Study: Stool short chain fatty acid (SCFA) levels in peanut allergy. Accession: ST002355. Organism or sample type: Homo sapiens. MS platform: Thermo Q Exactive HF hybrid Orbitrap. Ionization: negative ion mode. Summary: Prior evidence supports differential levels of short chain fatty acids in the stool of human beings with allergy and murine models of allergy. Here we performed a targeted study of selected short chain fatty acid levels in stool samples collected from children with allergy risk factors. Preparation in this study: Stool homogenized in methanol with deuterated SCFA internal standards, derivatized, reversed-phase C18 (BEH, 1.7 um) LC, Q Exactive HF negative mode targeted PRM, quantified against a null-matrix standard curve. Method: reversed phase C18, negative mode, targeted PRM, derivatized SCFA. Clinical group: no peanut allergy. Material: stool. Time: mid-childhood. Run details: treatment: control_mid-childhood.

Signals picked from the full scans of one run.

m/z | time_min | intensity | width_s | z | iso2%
231.0086 | 8.39 | 5.7e3 | 2 | - | -
239.0927 | 8.39 | 2.0e4 | 13 | - | -
236.9957 | 8.39 | 6.5e3 | 10 | - | -
170.9869 | 8.40 | 9.1e3 | 2 | - | -
401.1476 | 8.40 | 7.4e3 | 2 | - | -
226.9005 | 8.40 | 6.5e3 | 2 | - | -
338.1002 | 8.40 | 7.7e3 | 2 | - | -
181.0114 | 8.40 | 6.0e3 | 8 | - | -
262.9122 | 8.41 | 2.4e4 | 61 | - | -
322.1606 | 8.41 | 1.8e4 | 4 | - | -
254.8925 | 8.41 | 6.3e3 | 5 | - | -
218.9634 | 8.41 | 5.9e3 | 8 | - | -
158.0816 | 8.41 | 6.2e3 | 3 | - | -
379.0043 | 8.41 | 5.5e3 | 3 | - | -
453.0943 | 8.41 | 9.8e3 | 3 | - | -
207.0510 | 8.41 | 6.4e3 | 10 | - | -
429.8606 | 8.41 | 5.8e3 | 4 | - | -
201.1131 | 8.42 | 1.4e4 | 11 | - | -
234.1583 | 8.42 | 7.8e3 | 29 | - | -
157.0500 | 8.43 | 7.1e3 | 15 | - | -
201.0543 | 8.43 | 5.6e3 | 3 | - | -
388.1716 | 8.43 | 2.5e4 | 4 | - | -
385.1527 | 8.43 | 1.6e4 | 3 | - | -
235.9905 | 8.43 | 1.6e4 | 4 | - | -
235.0002 | 8.43 | 1.1e4 | 27 | - | -
187.8732 | 8.43 | 1.0e4 | 58 | - | -
184.8969 | 8.43 | 6.0e3 | 3 | - | -
295.0217 | 8.43 | 5.8e3 | 2 | - | -
462.1321 | 8.43 | 5.7e3 | 2 | - | -
241.8827 | 8.44 | 2.2e4 | 61 | - | -
174.9968 | 8.44 | 7.5e3 | 5 | - | -
202.9936 | 8.44 | 7.3e3 | 14 | - | -
170.9863 | 8.44 | 6.7e3 | 3 | - | -
207.9843 | 8.44 | 6.3e3 | 12 | - | -
155.9308 | 8.44 | 6.2e3 | 11 | - | -
182.9769 | 8.44 | 5.5e3 | 3 | - | -
231.0084 | 8.44 | 7.6e3 | 3 | - | -
301.1029 | 8.45 | 1.5e4 | 3 | - | -
212.9980 | 8.45 | 6.2e3 | 4 | - | -
450.1682 | 8.45 | 1.5e4 | 3 | - | -
306.0738 | 8.45 | 1.4e4 | 3 | - | -
223.2015 | 8.45 | 1.1e4 | 2 | - | -
336.0765 | 8.45 | 2.7e4 | 3 | - | -
170.9866 | 8.45 | 8.5e3 | 6 | - | -
275.9066 | 8.45 | 7.8e3 | 23 | - | -
363.0955 | 8.46 | 2.3e4 | 3 | - | -
320.9043 | 8.46 | 6.1e3 | 4 | - | -
338.0734 | 8.46 | 8.5e3 | 2 | - | -
429.8605 | 8.46 | 5.9e3 | 2 | - | -
223.9022 | 8.47 | 1.3e4 | 60 | - | -
286.9128 | 8.47 | 7.9e3 | 20 | - | -
207.8777 | 8.47 | 5.9e3 | 3 | - | -
351.0292 | 8.47 | 5.6e3 | 5 | - | -
305.9184 | 8.47 | 6.3e3 | 7 | - | -
310.1607 | 8.48 | 2.0e4 | 3 | - | -
289.9373 | 8.48 | 6.1e3 | 1 | - | -
265.0310 | 8.48 | 6.8e3 | 11 | - | -
242.9864 | 8.48 | 5.5e3 | 7 | - | -
164.0347 | 8.48 | 6.5e3 | 3 | - | -
433.8724 | 8.48 | 6.4e3 | 14 | - | -
215.0136 | 8.48 | 5.6e3 | 6 | - | -
322.8874 | 8.49 | 7.3e3 | 24 | - | -
292.0113 | 8.50 | 6.5e3 | 10 | - | -
235.9905 | 8.50 | 1.6e4 | 4 | - | -
370.1376 | 8.50 | 7.1e3 | 2 | - | -
174.9970 | 8.50 | 6.7e3 | 7 | - | -
223.0917 | 8.50 | 5.5e3 | 4 | - | -
173.8287 | 8.51 | 2.5e4 | 57 | - | -
324.8594 | 8.51 | 6.4e3 | 13 | - | -
295.0215 | 8.51 | 6.3e3 | 8 | - | -
294.1102 | 8.51 | 2.3e4 | 3 | - | -
182.9769 | 8.51 | 5.4e3 | 1 | - | -
242.8749 | 8.52 | 6.1e3 | 2 | - | -
295.8823 | 8.52 | 5.6e3 | 8 | - | -
298.1210 | 8.52 | 2.5e4 | 3 | - | -
170.8327 | 8.52 | 1.9e4 | 59 | - | -
201.9322 | 8.52 | 8.1e3 | 38 | - | -
387.0106 | 8.52 | 6.6e3 | 6 | - | -
183.0070 | 8.52 | 7.1e3 | 18 | - | -
346.9979 | 8.53 | 6.0e3 | 2 | - | -
423.0085 | 8.53 | 6.0e3 | 3 | - | -
207.8779 | 8.53 | 5.9e3 | 4 | - | -
436.8780 | 8.53 | 5.7e3 | 7 | - | -
298.8879 | 8.54 | 5.9e3 | 10 | - | -
318.8755 | 8.54 | 5.7e3 | 4 | - | -
190.9934 | 8.54 | 8.4e3 | 6 | - | -
213.1132 | 8.54 | 6.8e3 | 7 | - | -
185.0274 | 8.54 | 6.2e3 | 7 | - | -
225.9158 | 8.54 | 6.0e3 | 16 | - | -
389.1252 | 8.55 | 1.4e4 | 2 | - | -
343.1193 | 8.55 | 1.2e4 | 3 | - | -
324.0175 | 8.55 | 6.0e3 | 12 | - | -
160.9821 | 8.55 | 5.7e3 | 5 | - | -
186.8877 | 8.55 | 7.7e3 | 35 | - | -
267.0266 | 8.55 | 6.6e3 | 16 | - | -
207.0049 | 8.55 | 5.6e3 | 4 | - | -
364.8785 | 8.55 | 5.6e3 | 19 | - | -
235.8619 | 8.56 | 1.6e4 | 6 | - | -
211.8307 | 8.56 | 6.7e3 | 3 | - | -
235.0037 | 8.56 | 6.1e3 | 10 | - | -
